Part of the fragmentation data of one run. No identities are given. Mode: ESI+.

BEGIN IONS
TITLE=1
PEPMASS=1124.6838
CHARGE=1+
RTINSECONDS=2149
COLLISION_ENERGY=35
1066.686 999
1065.825 518
1106.689 252
1105.834 109
995.670 72
1038.605 42
END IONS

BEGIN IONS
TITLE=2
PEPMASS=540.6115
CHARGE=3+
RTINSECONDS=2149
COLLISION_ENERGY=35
736.605 999
286.225 450
406.368 432
485.653 344
523.068 331
524.666 306
512.465 300
310.022 288
449.507 247
496.395 201
227.445 201
440.231 184
377.863 182
467.588 164
509.118 157
466.238 151
369.218 138
494.950 119
522.458 108
378.630 100
251.120 50
END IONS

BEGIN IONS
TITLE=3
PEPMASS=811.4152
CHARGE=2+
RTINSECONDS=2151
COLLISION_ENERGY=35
737.020 999
680.067 783
736.304 772
1164.562 282
788.061 267
722.685 167
666.125 165
680.976 161
1165.572 138
801.746 116
1221.556 101
1065.565 96
788.942 89
728.068 85
793.219 82
1166.636 81
1222.568 79
1066.625 69
723.428 59
994.546 57
793.945 47
END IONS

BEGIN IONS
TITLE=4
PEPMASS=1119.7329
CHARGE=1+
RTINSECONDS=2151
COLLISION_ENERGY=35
829.034 999
929.621 969
1091.747 899
828.343 828
893.607 643
514.286 604
1008.330 577
1101.101 564
957.553 543
796.016 488
995.878 476
1032.536 464
841.433 396
376.271 366
559.626 346
666.047 297
554.998 293
1092.690 228
END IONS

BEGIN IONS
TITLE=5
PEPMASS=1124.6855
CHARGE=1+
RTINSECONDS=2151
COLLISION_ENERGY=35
1066.640 999
1065.653 944
1106.676 246
1105.712 211
995.663 84
994.564 68
END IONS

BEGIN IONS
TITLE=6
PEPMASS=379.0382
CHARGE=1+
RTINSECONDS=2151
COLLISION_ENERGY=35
310.928 999
309.924 314
END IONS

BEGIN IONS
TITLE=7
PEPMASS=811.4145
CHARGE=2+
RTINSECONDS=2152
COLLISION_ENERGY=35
736.643 999
680.150 498
737.595 252
788.320 172
1165.510 140
666.186 139
1164.508 128
793.510 119
722.731 119
680.903 101
1066.478 74
1222.632 67
789.113 65
801.998 56
1065.430 47
1166.641 43
END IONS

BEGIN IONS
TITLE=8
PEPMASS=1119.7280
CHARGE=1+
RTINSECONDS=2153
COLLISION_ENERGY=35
828.057 999
1008.618 540
722.426 539
1087.396 511
665.354 416
777.562 309
1057.840 239
1093.013 201
621.242 150
END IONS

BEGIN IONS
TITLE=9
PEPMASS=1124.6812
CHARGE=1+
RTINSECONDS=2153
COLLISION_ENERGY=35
1066.669 999
1065.650 861
1106.659 254
1105.672 186
995.695 66
994.544 62
END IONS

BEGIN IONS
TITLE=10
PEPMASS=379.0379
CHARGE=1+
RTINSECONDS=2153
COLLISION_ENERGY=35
310.980 999
309.984 304
END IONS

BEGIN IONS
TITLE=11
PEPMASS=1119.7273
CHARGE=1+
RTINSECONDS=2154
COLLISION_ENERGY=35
795.477 999
729.502 853
1021.277 806
652.571 796
957.750 707
614.988 496
1102.181 471
804.382 464
485.397 409
875.135 405
647.593 338
682.847 338
841.136 335
1091.785 335
613.483 298
1101.087 261
794.448 236
1008.897 211
END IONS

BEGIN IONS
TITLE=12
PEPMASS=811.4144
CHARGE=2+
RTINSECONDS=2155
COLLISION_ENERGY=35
737.008 999
736.304 880
680.129 781
1164.555 287
788.546 230
1165.598 178
723.048 166
787.865 156
722.351 115
1221.610 110
1065.486 106
666.540 102
665.809 98
681.017 97
802.043 85
793.275 83
1066.534 73
1222.601 71
793.973 63
994.440 61
1166.612 52
308.211 51
END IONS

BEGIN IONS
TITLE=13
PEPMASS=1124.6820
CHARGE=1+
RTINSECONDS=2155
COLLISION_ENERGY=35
1066.633 999
1065.615 689
1106.652 234
1105.664 166
995.646 62
994.506 51
END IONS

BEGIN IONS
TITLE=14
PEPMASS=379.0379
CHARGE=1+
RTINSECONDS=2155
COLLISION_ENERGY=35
310.985 999
309.985 302
END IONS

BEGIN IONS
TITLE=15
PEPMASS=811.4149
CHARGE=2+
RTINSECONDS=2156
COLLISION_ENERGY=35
736.658 999
680.151 527
737.548 172
788.250 164
1164.552 145
722.698 124
666.142 122
1165.562 121
681.064 99
793.649 88
1221.654 71
1065.477 66
801.816 55
789.143 50
1222.699 49
1066.472 48
727.772 46
END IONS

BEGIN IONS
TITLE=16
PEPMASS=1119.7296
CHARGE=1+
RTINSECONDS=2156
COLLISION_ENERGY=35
1091.928 999
1007.888 999
609.422 928
862.736 655
774.433 599
999.447 553
830.419 491
803.477 409
1101.641 381
725.231 373
1000.395 354
1009.694 343
962.746 288
1055.414 259
903.651 229
348.788 154
1008.580 107
END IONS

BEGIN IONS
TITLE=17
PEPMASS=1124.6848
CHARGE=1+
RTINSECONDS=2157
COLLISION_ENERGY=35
1066.588 999
1065.647 899
1106.687 241
1105.768 222
995.553 76
994.589 64
1096.698 46
END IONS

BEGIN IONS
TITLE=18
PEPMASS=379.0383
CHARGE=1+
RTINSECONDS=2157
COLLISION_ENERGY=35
311.033 999
310.123 389
END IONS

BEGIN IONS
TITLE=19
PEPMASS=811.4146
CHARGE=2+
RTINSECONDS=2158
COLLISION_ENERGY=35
737.003 999
680.197 544
736.316 375
1165.580 150
666.555 140
788.594 132
1164.556 125
680.949 117
723.182 109
793.932 73
787.862 71
793.216 66
1222.577 63
1166.623 60
665.829 58
1065.543 57
1066.597 51
722.409 50
801.647 44
END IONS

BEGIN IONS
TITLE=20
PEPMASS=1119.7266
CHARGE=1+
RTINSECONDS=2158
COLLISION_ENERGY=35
1057.759 999
701.428 729
665.445 628
795.356 557
994.645 545
1077.472 471
957.174 413
1063.425 315
593.275 302
939.103 207
586.418 150
529.111 109
END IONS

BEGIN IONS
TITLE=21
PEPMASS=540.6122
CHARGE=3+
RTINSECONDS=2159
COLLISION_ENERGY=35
522.585 999
523.599 444
476.329 422
227.529 335
736.462 330
343.388 278
411.357 258
527.839 255
510.038 246
449.523 216
167.060 209
438.280 191
366.226 189
505.282 170
382.873 145
485.402 118
221.136 105
339.142 89
482.373 77
450.396 77
377.616 69
493.403 53
END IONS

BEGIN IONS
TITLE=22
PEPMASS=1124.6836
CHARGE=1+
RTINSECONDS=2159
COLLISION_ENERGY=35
1066.695 999
1065.675 498
1106.641 213
1105.700 125
995.612 59
994.550 45
END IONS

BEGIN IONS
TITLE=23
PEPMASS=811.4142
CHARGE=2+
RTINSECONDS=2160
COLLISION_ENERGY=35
736.640 999
680.527 389
737.457 212
679.777 192
788.558 141
1164.518 130
1165.567 125
722.708 98
793.258 77
666.468 75
1221.589 65
1065.463 62
787.882 58
1222.604 55
727.991 55
1066.521 51
665.822 44
793.957 43
END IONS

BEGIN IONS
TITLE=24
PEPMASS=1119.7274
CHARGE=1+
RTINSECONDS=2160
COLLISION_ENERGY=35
1091.969 999
999.501 832
670.121 710
957.390 631
962.717 586
1073.033 463
589.340 337
672.978 334
782.310 303
868.033 280
1039.163 275
682.309 225
618.914 169
780.875 148
511.534 145
795.324 129
903.478 108
899.044 87
END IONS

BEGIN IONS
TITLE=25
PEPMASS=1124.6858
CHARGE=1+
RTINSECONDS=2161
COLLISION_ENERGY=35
1065.702 999
1066.625 856
1105.678 232
1106.654 230
994.585 75
995.586 57
END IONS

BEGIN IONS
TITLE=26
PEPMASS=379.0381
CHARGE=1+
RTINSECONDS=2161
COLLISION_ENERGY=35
310.974 999
309.986 302
END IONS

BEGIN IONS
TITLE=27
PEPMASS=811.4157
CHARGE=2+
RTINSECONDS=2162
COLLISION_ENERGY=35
736.674 999
680.119 566
737.489 365
788.298 209
666.104 192
1165.536 192
680.922 183
722.681 158
1164.586 88
1066.503 85
788.900 82
728.056 81
1222.482 79
723.483 74
793.960 65
802.065 64
1166.663 62
995.472 54
793.194 51
1065.480 46
994.413 42
1221.538 41
END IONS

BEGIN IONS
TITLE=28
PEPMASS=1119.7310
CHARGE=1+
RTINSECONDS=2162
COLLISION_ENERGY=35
1101.375 999
1102.056 861
780.892 797
1058.714 612
1091.584 609
625.885 592
486.545 489
706.447 441
673.729 306
939.354 282
655.313 245
909.478 186
938.573 172
END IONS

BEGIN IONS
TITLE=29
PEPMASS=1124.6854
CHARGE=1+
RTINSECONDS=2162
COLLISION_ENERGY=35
1065.638 999
1066.635 897
1105.688 240
1106.620 226
995.582 77
994.544 69
1037.733 40
END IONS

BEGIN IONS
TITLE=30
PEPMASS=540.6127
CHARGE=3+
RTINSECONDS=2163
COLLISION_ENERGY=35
568.529 999
434.389 839
441.566 818
475.178 797
341.009 699
522.321 669
491.240 614
455.238 585
164.945 563
1222.584 549
317.982 531
507.066 531
241.456 512
737.042 425
445.079 416
442.583 399
462.099 355
375.123 319
351.930 266
523.120 266
521.096 249
187.044 203
END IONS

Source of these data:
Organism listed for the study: Brassica oleracea var. capitata
Mass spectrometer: LTQ-FT (Thermo Fisher Scientific)
Sample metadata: organism: Brassica oleracea var. capitata; tissue: leaf; cultivar: Kanroku
Title: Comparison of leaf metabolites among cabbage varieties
